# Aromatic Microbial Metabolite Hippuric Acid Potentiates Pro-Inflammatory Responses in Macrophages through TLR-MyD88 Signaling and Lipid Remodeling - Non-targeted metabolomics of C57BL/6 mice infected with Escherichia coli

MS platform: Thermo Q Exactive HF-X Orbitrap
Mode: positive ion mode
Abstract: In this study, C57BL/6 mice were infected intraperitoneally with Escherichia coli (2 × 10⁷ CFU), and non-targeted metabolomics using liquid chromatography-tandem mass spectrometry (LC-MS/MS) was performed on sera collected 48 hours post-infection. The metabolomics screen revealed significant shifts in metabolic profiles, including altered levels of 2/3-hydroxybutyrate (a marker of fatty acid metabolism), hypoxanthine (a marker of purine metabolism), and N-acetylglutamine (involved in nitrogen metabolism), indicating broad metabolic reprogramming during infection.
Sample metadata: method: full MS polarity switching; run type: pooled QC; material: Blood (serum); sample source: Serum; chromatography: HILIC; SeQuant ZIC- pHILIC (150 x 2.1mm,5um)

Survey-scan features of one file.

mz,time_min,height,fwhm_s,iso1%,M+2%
500.3520,1.82,5.4e5,9,-,-
520.3914,1.82,5.3e5,10,-,-
504.3420,1.82,4.8e5,9,-,-
330.1706,1.82,4.5e5,13,-,-
60.2573,1.82,3.5e5,4,-,-
58.0385,1.84,4.8e6,16,-,-
57.9260,1.84,4.1e6,13,-,-
60.4812,1.84,3.0e6,16,-,-
508.3409,1.84,2.7e6,13,29,-
508.3772,1.84,2.6e6,13,43,-
130.3343,1.84,1.4e6,15,-,-
130.3359,1.84,1.2e6,12,-,-
58.1500,1.84,1.1e6,16,-,-
220.1102,1.84,1.0e6,17,-,-
125.0002,1.84,8.3e5,9,-,-
60.5927,1.84,7.5e5,17,-,-
481.3129,1.84,6.0e5,19,-,-
130.8396,1.84,4.7e5,11,-,-
136.3346,1.84,4.1e5,13,-,-
142.3358,1.84,3.8e5,8,-,-
140.0111,1.84,2.8e5,13,-,-
55.2594,1.86,5.4e6,12,-,-
130.0835,1.86,5.2e6,13,-,-
130.0851,1.86,4.6e6,13,-,-
57.9265,1.86,3.2e6,13,-,-
124.3343,1.86,1.9e6,13,-,-
283.1756,1.86,1.4e6,15,-,-
256.1313,1.86,1.2e6,9,-,-
483.3649,1.86,1.2e6,11,-,-
206.1756,1.86,1.0e6,15,-,-
120.0811,1.86,9.4e5,10,-,-
344.2285,1.86,8.9e5,19,-,-
566.3245,1.86,6.5e5,18,-,-
127.0305,1.86,4.7e5,13,-,-
524.2763,1.86,4.5e5,10,-,-
493.1412,1.86,4.3e5,10,-,-
104.1073,1.88,4.7e6,10,-,-
55.2598,1.88,4.6e6,12,-,-
523.3506,1.88,3.0e6,15,-,-
398.3272,1.88,2.5e6,13,-,-
124.3358,1.88,1.7e6,13,-,-
502.3297,1.88,1.3e6,10,-,-
300.2027,1.88,1.2e6,6,-,-
497.3639,1.88,1.2e6,7,-,-
480.3460,1.88,1.2e6,15,-,-
420.2599,1.88,1.1e6,13,-,-
208.0973,1.88,1.1e6,12,-,-
122.0968,1.88,6.8e5,18,-,-
492.3098,1.88,6.6e5,9,-,-
222.0587,1.88,6.2e5,9,-,-
127.0317,1.88,5.5e5,12,-,-
54.9241,1.88,4.8e5,6,-,-
60.2576,1.88,3.1e5,8,-,-
239.1494,1.90,5.0e6,8,-,-
496.2501,1.90,1.2e6,11,-,-
86.0967,1.90,1.0e6,10,-,-
396.3116,1.90,7.3e5,15,-,-
290.1967,1.90,6.3e5,9,-,-
353.2481,1.90,5.8e5,9,-,-
132.1023,1.90,4.0e5,13,-,-
482.3252,1.92,6.1e6,13,23,-
482.3616,1.92,3.7e6,11,-,-
372.3115,1.92,3.6e6,11,22,-
256.1760,1.92,3.6e6,8,-,-
174.1129,1.92,2.1e6,10,-,-
540.3670,1.92,1.3e6,8,-,-
368.2803,1.92,1.2e6,7,-,-
496.2568,1.92,8.9e5,7,-,-
560.3354,1.92,8.5e5,7,-,-
394.2961,1.92,6.2e5,9,-,-
416.2288,1.92,4.6e5,7,-,-
79.3848,1.92,3.1e5,9,-,-
370.2958,1.93,3.7e6,9,-,-
535.0362,1.93,3.1e6,7,22,-
344.2801,1.93,2.2e6,8,-,-
343.2961,1.93,2.1e6,6,-,-
175.1527,1.93,1.3e6,18,-,-
416.3374,1.93,9.5e5,7,-,-
442.3535,1.93,9.3e5,9,-,-
184.1701,1.93,7.8e5,19,-,-
349.2380,1.93,7.7e5,8,-,-
240.2328,1.93,7.3e5,6,-,-
240.1429,1.93,7.1e5,9,-,-
584.3359,1.93,6.4e5,13,-,-
199.1082,1.93,6.0e5,9,-,-
295.1960,1.93,4.9e5,12,-,-
356.2800,1.93,4.8e5,7,-,-
357.2152,1.93,4.8e5,11,-,-
116.1073,1.93,4.3e5,9,-,-
550.3293,1.93,3.5e5,7,-,-
426.3221,1.95,5.8e6,6,32,-
512.3359,1.95,4.0e6,6,-,-
355.2637,1.95,4.0e6,6,-,-
373.2744,1.95,2.8e6,4,-,-
89.0600,1.95,2.2e6,4,-,-
133.0863,1.95,1.9e6,4,-,-
200.1457,1.95,1.7e6,3,-,-
342.2644,1.95,1.6e6,4,-,-
520.3654,1.95,1.5e6,4,-,-
138.0917,1.95,1.2e6,4,-,-
